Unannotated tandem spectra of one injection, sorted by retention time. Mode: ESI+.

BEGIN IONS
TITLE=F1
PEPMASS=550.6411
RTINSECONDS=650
130.158 25
141.013 25
254.153 41
271.149 26
273.958 26
283.314 27
464.512 27
481.265 100
501.310 27
527.978 27
END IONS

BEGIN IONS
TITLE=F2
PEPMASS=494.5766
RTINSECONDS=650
226.952 38
243.120 8
270.317 8
409.159 9
428.902 8
436.489 8
455.313 100
456.314 23
457.319 14
491.307 10
END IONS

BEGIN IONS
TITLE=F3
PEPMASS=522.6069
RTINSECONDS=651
226.947 34
298.357 39
317.902 37
320.863 72
330.851 36
388.850 35
414.802 33
441.302 44
442.297 34
455.312 100
END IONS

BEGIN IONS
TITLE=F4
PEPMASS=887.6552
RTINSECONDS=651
226.954 14
243.940 7
270.995 6
315.150 14
362.923 7
455.314 100
456.321 26
457.269 6
471.274 6
687.352 6
END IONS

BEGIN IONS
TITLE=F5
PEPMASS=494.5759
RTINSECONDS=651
150.129 9
158.968 8
226.953 30
315.162 8
357.893 8
455.311 100
456.142 13
456.320 18
473.317 8
492.818 19
END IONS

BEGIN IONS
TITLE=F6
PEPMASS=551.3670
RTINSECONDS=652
221.143 43
226.951 100
298.348 45
325.910 39
336.262 38
339.169 45
442.321 44
481.264 70
482.271 65
549.355 39
END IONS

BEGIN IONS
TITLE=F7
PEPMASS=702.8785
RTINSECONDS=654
158.961 22
226.951 74
233.126 17
271.080 27
362.925 26
430.916 100
498.899 20
566.888 15
634.871 17
700.485 16
END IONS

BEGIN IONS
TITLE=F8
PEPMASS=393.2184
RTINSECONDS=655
129.990 70
130.162 76
158.962 63
165.094 100
282.314 59
325.059 62
337.233 70
372.086 62
390.251 70
391.294 75
END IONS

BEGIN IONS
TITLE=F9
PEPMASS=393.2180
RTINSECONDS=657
157.091 50
167.030 54
175.955 46
226.953 100
234.922 47
263.171 57
333.229 51
390.220 50
390.373 50
391.244 53
END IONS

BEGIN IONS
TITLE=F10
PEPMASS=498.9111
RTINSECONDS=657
158.962 24
216.922 8
226.950 100
320.868 15
362.925 27
455.314 70
456.314 36
457.317 13
495.577 16
497.382 12
END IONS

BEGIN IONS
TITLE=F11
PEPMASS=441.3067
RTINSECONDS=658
201.012 5
315.159 7
340.673 5
371.162 13
373.177 5
399.257 6
438.234 9
438.503 100
439.234 6
439.505 67
END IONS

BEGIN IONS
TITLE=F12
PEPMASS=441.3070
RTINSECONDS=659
270.317 4
299.167 5
315.152 5
361.397 5
371.160 10
399.245 6
438.433 5
438.502 100
439.437 4
439.504 59
END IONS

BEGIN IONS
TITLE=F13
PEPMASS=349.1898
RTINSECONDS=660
115.860 61
160.138 71
222.135 49
271.014 66
308.258 57
346.149 63
347.136 62
347.168 68
347.217 100
347.251 59
END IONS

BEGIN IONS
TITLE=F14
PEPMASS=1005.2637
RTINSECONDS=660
226.949 30
327.986 10
418.343 11
441.350 9
455.303 10
469.925 12
471.103 10
798.828 10
1002.201 11
1003.245 100
END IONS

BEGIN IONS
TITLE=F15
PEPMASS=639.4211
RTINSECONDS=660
150.131 53
226.951 100
255.222 60
283.265 65
284.265 89
430.913 74
520.574 65
569.312 68
636.557 55
637.873 54
END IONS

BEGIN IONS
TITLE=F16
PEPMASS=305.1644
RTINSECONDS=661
197.062 69
216.899 60
229.190 69
241.995 64
303.105 91
303.131 100
303.203 75
END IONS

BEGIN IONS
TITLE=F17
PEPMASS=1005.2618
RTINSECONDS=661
121.093 10
168.058 9
283.060 11
285.009 10
455.364 10
658.151 10
718.627 11
874.829 10
1002.638 9
1003.243 100
END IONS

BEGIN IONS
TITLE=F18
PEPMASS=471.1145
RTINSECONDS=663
116.055 43
158.964 43
172.113 65
254.210 37
314.357 39
441.765 39
468.300 37
469.287 100
469.331 83
469.383 72
END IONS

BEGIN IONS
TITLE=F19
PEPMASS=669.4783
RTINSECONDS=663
158.962 23
226.952 100
283.261 22
311.291 63
312.300 19
362.925 22
401.930 22
447.896 18
667.410 28
667.548 37
END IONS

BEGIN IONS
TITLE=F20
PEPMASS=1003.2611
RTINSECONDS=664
226.951 100
355.071 76
357.071 48
358.073 51
371.098 88
372.097 94
373.105 55
430.087 58
445.123 40
446.124 48
END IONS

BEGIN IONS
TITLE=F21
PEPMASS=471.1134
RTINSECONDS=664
116.053 90
172.113 94
173.124 59
219.133 46
265.964 65
286.047 44
468.349 42
469.262 53
469.326 100
469.382 46
END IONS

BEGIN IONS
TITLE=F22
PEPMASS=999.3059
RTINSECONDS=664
226.949 43
285.009 38
342.021 36
355.069 100
356.071 42
371.100 49
429.089 36
430.908 41
445.120 81
446.117 42
END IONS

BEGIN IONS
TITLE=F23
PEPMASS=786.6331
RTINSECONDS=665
150.124 7
226.949 12
362.924 8
447.914 9
515.894 8
583.880 9
718.630 100
719.633 74
720.650 13
740.616 17
END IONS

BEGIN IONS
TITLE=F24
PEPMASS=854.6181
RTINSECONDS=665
158.964 14
226.951 16
243.941 21
388.846 12
430.918 16
438.496 26
441.295 35
718.630 100
719.634 52
720.649 15
END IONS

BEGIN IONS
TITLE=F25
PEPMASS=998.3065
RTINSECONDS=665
149.044 26
226.949 34
285.012 25
355.069 100
356.068 47
359.032 40
371.102 42
429.087 35
445.123 30
446.134 25
END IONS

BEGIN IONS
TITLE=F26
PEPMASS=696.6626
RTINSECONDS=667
264.270 35
282.277 100
300.287 20
311.296 39
362.920 21
660.627 17
678.636 43
679.640 46
693.486 22
694.461 31
END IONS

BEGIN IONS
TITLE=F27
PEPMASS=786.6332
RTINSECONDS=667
158.968 9
226.948 14
257.099 5
512.264 6
513.454 6
718.630 100
719.635 65
720.634 12
740.608 9
782.548 7
END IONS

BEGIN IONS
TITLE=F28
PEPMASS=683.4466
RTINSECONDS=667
150.127 100
195.131 19
217.087 27
227.200 21
253.132 19
355.070 20
379.924 18
456.287 20
613.344 29
680.402 20
END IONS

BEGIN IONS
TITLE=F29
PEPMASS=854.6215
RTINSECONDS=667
226.951 23
383.282 9
402.953 9
430.910 10
438.504 10
441.299 54
718.630 100
719.634 40
719.857 10
720.634 13
END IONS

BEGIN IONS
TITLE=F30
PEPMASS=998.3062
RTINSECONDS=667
266.997 32
297.087 35
299.062 33
341.018 57
355.070 100
356.068 45
357.066 46
371.102 77
445.120 56
447.118 34
END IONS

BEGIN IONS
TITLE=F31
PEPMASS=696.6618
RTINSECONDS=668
252.267 31
264.267 32
270.278 21
282.278 53
300.291 41
311.296 54
660.630 23
678.637 100
679.640 29
694.475 23
END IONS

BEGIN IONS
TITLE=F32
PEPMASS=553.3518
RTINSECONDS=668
298.348 15
442.209 12
497.279 100
498.284 26
499.277 10
550.585 12
550.627 69
551.354 49
551.631 45
553.356 12
END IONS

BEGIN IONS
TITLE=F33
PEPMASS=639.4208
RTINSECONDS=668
109.089 45
189.088 44
283.263 100
294.951 45
311.286 44
371.254 51
486.251 49
569.322 81
597.052 48
637.363 60
END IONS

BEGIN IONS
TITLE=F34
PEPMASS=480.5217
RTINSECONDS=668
149.022 30
256.257 38
257.265 24
312.081 30
383.364 28
403.213 22
433.320 21
441.298 100
442.297 27
477.295 32
END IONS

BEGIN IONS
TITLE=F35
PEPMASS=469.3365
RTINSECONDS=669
116.053 40
129.154 28
172.115 100
265.960 89
441.297 31
466.316 27
467.228 35
467.277 47
467.322 35
467.535 31
END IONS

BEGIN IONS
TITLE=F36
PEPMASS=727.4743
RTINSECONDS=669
179.065 36
311.924 36
339.327 35
408.955 32
606.772 35
685.429 100
701.765 37
725.383 34
725.433 33
725.610 40
END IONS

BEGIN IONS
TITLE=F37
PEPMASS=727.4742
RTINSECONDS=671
218.947 58
226.949 67
305.178 69
455.287 60
469.322 69
685.440 100
686.440 74
723.451 62
725.425 61
725.643 70
END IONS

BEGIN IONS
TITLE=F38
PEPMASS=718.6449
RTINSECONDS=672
158.965 56
226.949 100
268.303 37
282.041 37
438.494 42
441.295 73
447.904 75
468.258 37
715.417 39
715.594 53
END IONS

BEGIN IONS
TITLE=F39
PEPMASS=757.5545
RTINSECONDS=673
158.967 73
339.299 71
352.039 73
389.301 85
455.319 71
558.857 70
686.452 71
755.456 99
755.534 71
755.594 100
END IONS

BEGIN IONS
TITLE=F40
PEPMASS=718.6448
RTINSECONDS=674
187.159 48
226.951 77
305.153 67
362.932 50
430.912 57
447.903 100
583.875 74
584.873 55
715.416 53
716.798 69
END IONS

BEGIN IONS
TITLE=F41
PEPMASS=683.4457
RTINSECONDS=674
221.082 56
285.026 50
341.020 100
355.068 78
358.058 55
429.085 81
430.082 97
431.084 53
613.328 60
681.417 61
END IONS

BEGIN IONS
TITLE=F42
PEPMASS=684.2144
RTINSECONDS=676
149.049 21
221.084 36
225.042 24
239.098 30
341.016 31
355.066 39
359.025 37
429.091 64
431.084 29
684.205 100
END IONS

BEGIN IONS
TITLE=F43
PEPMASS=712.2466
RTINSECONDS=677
135.016 83
175.960 100
226.951 78
324.311 85
395.297 81
446.976 88
607.425 92
617.461 81
644.113 80
669.963 86
END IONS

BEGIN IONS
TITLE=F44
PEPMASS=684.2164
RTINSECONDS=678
147.063 40
221.087 48
267.001 41
285.009 46
341.019 64
355.071 50
359.025 39
360.027 52
429.087 100
430.088 52
END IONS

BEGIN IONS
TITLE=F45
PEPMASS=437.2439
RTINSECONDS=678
167.015 41
223.068 42
299.115 41
300.967 45
367.045 43
371.164 100
373.155 42
434.132 40
434.759 42
435.206 42
END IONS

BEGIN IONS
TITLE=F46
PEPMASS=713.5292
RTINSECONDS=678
130.085 91
184.982 60
227.963 55
294.139 61
311.292 97
362.924 83
379.916 57
518.852 57
711.428 100
711.608 66
END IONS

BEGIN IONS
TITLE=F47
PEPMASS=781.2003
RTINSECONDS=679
130.163 10
135.117 10
495.286 15
510.541 11
691.874 14
718.626 100
740.611 12
777.587 12
778.575 12
779.530 13
END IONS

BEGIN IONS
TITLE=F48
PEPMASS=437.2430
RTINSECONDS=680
160.141 60
226.954 63
242.281 56
243.938 66
320.863 100
331.151 59
335.143 60
371.162 67
372.175 67
434.770 79
END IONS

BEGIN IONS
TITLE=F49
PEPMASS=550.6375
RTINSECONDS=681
155.070 66
243.940 59
254.288 89
285.301 61
298.340 66
397.229 55
465.506 72
465.536 58
482.284 81
548.611 100
END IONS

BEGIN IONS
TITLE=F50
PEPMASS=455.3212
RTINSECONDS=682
129.990 38
315.155 46
414.268 37
415.216 36
452.190 37
452.227 46
452.523 100
453.263 35
453.524 90
453.782 63
END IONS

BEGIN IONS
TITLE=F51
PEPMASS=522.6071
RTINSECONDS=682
216.922 44
271.318 67
283.268 50
442.288 44
454.962 45
480.507 100
483.339 66
519.362 49
519.423 45
519.563 50
END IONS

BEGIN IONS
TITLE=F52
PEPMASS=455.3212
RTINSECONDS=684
289.085 49
386.194 31
388.254 33
452.238 39
452.269 37
452.515 91
453.300 35
453.363 31
453.519 100
453.808 37
END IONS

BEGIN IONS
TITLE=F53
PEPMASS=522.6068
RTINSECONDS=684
123.085 52
254.275 51
270.319 100
315.152 58
455.268 69
455.315 67
480.515 68
519.559 55
520.328 64
520.585 65
END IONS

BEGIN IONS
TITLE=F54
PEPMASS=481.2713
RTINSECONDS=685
116.059 12
265.961 13
412.876 13
413.278 14
435.809 12
441.296 100
442.297 23
478.232 13
478.323 16
479.264 18
END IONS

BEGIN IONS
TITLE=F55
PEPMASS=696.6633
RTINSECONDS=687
226.948 30
264.270 35
265.253 26
282.280 100
300.289 31
301.298 25
311.291 24
312.294 25
678.635 58
679.639 26
END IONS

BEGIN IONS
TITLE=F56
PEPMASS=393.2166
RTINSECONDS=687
131.969 84
137.109 90
167.038 84
226.948 90
272.123 100
274.931 92
287.197 90
325.049 96
325.218 88
391.151 96
END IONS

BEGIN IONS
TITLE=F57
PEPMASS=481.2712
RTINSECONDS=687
172.122 15
226.259 19
226.950 16
293.183 15
329.173 15
346.869 16
441.297 100
442.305 36
443.304 23
479.253 21
END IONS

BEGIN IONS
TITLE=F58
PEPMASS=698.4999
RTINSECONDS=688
226.951 100
265.280 17
282.277 31
300.284 21
311.292 41
312.294 20
430.904 19
660.628 19
678.637 26
696.651 50
END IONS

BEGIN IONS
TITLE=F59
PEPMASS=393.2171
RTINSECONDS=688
107.965 97
158.968 86
167.043 100
173.074 71
176.092 71
193.971 78
228.221 76
285.049 78
315.159 95
391.195 97
END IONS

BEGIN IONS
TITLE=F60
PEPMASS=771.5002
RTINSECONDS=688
158.963 48
226.951 100
362.926 28
430.917 55
566.882 26
569.026 25
634.879 41
702.872 25
706.433 24
769.658 26
END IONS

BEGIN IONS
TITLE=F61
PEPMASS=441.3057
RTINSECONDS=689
238.904 30
316.161 44
371.161 76
372.167 29
395.371 26
415.406 35
438.235 39
438.504 100
439.241 28
439.334 41
END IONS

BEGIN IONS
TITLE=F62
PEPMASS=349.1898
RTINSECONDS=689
110.057 69
129.989 49
194.995 43
208.073 45
218.170 48
282.943 43
309.206 44
347.156 100
347.197 55
347.246 87
END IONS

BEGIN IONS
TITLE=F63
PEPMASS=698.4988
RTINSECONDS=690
226.950 75
264.265 40
282.278 62
300.288 60
362.925 46
430.914 64
566.886 44
678.635 91
679.644 43
696.648 100
END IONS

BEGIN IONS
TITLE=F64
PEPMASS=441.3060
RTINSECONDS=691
145.055 31
315.151 44
351.196 30
371.160 44
406.207 28
438.236 42
438.505 100
439.155 43
439.251 51
439.274 32
END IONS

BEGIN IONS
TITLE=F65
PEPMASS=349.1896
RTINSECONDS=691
106.063 56
160.138 54
197.198 33
198.989 39
281.251 45
287.210 62
330.098 42
347.140 45
347.168 100
347.215 53
END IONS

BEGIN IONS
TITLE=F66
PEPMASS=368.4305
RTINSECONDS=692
162.997 71
165.010 64
186.892 80
198.952 63
234.901 83
300.968 100
327.220 68
331.318 63
337.256 88
349.341 66
END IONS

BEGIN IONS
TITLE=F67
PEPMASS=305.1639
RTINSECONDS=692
129.993 33
212.240 32
217.085 29
221.114 25
240.106 31
244.199 25
263.905 44
303.100 100
303.194 49
303.238 29
END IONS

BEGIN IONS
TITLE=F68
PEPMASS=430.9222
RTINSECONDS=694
158.966 23
160.968 14
184.898 11
226.951 100
227.955 13
311.295 10
345.142 8
350.972 10
429.248 17
429.323 23
END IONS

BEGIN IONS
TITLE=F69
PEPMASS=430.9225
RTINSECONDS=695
153.170 4
158.965 19
226.951 100
227.957 8
311.291 6
415.246 5
428.249 6
429.174 5
429.268 5
429.318 12
END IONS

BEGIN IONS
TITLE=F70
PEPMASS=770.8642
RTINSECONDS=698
158.964 20
226.951 100
227.954 25
362.928 24
430.914 34
498.899 30
499.904 15
566.891 26
634.876 40
702.863 20
END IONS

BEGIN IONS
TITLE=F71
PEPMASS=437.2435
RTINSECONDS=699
137.097 33
167.035 38
300.964 40
301.176 41
320.856 42
371.164 100
373.162 44
394.335 36
435.245 34
435.274 39
END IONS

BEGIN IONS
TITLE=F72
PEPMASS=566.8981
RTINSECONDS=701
158.963 24
226.951 100
282.316 21
294.937 29
362.925 90
363.934 17
430.911 86
563.387 20
564.608 43
565.334 22
END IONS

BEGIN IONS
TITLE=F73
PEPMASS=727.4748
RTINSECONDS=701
142.060 21
149.097 24
226.953 28
243.925 25
313.261 20
430.913 32
642.418 23
685.435 100
686.435 28
725.446 37
END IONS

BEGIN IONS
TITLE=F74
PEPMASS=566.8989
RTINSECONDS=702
158.963 21
226.953 89
294.937 27
362.925 100
430.911 57
431.916 18
520.573 19
564.612 26
565.320 18
565.367 21
END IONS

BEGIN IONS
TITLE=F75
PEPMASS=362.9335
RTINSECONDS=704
137.921 8
158.964 80
189.924 7
201.843 10
226.951 100
350.995 8
360.249 7
361.151 9
361.236 15
361.275 19
END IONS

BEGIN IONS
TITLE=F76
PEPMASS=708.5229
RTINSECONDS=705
439.207 43
495.266 100
496.270 43
551.325 63
552.330 46
607.387 15
609.401 13
663.451 72
664.461 32
665.459 15
END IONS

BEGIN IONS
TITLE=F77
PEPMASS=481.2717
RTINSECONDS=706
127.161 18
243.941 17
254.296 19
276.947 18
277.938 21
373.155 19
410.159 23
441.297 100
442.302 26
479.231 18
END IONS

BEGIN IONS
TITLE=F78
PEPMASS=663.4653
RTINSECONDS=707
226.952 38
383.138 24
430.908 42
439.199 97
495.269 100
496.267 66
551.327 30
607.386 68
609.384 22
661.467 32
END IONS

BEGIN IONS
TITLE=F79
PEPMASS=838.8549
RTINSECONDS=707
158.963 27
173.079 96
175.122 14
177.136 12
226.950 100
362.925 14
430.913 20
566.891 25
636.869 13
702.859 24
END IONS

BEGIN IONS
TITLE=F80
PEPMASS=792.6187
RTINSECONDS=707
130.159 100
131.162 20
136.111 15
158.966 17
226.949 9
243.940 9
265.961 9
362.925 11
447.906 9
792.618 13
END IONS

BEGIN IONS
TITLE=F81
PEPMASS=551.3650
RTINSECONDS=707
226.950 67
254.281 100
282.317 96
284.304 54
451.246 56
464.512 76
481.256 88
482.262 84
492.540 80
549.345 58
END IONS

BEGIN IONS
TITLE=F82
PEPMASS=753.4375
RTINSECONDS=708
94.065 23
158.959 11
160.968 9
226.952 20
281.055 9
683.430 11
685.431 100
686.436 56
687.430 15
753.427 11
END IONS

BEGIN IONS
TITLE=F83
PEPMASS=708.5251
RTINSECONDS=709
439.202 27
495.264 100
496.268 25
551.327 64
552.330 22
607.387 16
608.392 8
663.452 79
664.456 40
665.461 8
END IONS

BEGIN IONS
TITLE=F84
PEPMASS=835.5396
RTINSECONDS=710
150.134 11
158.965 21
173.078 100
174.081 13
226.951 45
362.925 16
566.889 11
634.876 14
685.433 15
702.870 10
END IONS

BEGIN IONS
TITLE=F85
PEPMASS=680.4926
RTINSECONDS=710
226.948 9
439.202 15
495.264 60
496.265 40
551.330 33
552.331 12
607.387 11
663.451 100
664.454 30
665.458 16
END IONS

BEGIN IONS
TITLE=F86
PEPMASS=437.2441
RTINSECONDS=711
184.893 81
191.171 65
216.914 69
226.948 100
243.126 69
337.032 76
348.218 64
368.937 65
371.152 82
371.203 64
END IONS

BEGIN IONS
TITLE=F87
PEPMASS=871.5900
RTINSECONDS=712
213.138 5
226.949 17
461.235 5
533.254 26
534.255 17
592.267 61
593.274 100
594.278 46
595.276 15
685.439 5
END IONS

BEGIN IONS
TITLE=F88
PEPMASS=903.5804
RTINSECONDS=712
226.951 100
362.925 52
504.246 33
521.255 31
538.253 69
539.260 34
565.239 90
566.246 51
625.268 89
626.267 51
END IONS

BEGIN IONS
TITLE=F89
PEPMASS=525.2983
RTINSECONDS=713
184.890 32
270.278 19
325.078 21
440.953 19
455.313 24
456.318 22
494.278 22
522.595 100
522.784 23
523.597 38
END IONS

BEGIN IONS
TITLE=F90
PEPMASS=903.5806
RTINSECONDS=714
226.953 85
503.246 30
537.247 48
538.257 55
539.262 35
565.247 82
581.269 33
607.248 35
625.264 100
770.852 28
END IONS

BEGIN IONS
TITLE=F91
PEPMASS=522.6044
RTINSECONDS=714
254.285 17
325.074 9
427.943 11
455.276 15
455.319 10
519.205 13
520.171 11
520.539 9
520.575 13
522.597 100
END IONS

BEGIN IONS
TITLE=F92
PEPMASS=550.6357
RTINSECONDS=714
130.159 14
226.948 11
282.323 13
298.310 12
464.513 10
481.260 21
482.257 18
485.311 9
548.574 13
550.628 100
END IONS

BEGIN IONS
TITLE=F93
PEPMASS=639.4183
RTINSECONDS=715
226.954 67
283.260 100
311.292 55
321.168 40
439.210 40
466.885 43
504.921 48
569.315 52
636.925 50
637.352 41
END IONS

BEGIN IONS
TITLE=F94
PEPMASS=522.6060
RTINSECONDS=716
150.129 80
184.895 93
185.066 78
224.974 78
252.967 74
313.328 96
442.288 100
475.294 77
481.265 81
520.307 83
END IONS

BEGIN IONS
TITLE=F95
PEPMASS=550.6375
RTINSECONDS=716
195.103 75
226.253 67
226.953 100
254.280 85
282.312 67
298.349 96
414.255 65
464.516 63
481.256 84
547.316 92
END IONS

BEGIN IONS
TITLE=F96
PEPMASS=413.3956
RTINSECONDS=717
93.058 9
117.067 10
144.081 100
172.114 10
184.887 9
270.314 35
343.239 11
348.984 10
369.278 10
371.163 16
END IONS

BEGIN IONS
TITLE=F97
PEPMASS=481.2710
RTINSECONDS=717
244.796 15
296.165 14
380.432 14
385.236 15
405.457 14
441.296 100
442.299 23
457.231 18
479.248 30
479.405 19
END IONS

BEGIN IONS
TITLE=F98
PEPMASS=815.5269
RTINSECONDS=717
150.128 100
151.132 23
193.080 11
200.964 11
226.950 16
362.923 24
379.183 13
585.511 11
811.763 11
812.758 13
END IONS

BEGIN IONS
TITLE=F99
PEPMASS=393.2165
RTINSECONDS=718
158.965 100
189.088 52
200.071 45
257.077 54
308.084 56
315.152 38
325.074 39
325.160 47
326.943 40
376.263 44
END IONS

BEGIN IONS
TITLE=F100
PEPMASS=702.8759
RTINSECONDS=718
158.962 20
206.146 15
226.950 100
283.191 13
309.007 14
362.926 23
430.912 85
498.906 23
566.885 17
669.957 14
END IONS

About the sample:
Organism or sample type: Cyanobacteria
MS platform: maXis
Preparation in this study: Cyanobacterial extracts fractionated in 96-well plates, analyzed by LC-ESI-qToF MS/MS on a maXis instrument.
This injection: method: LC-ESI-qToF MS/MS, maXis
Data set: Cyanobacteria
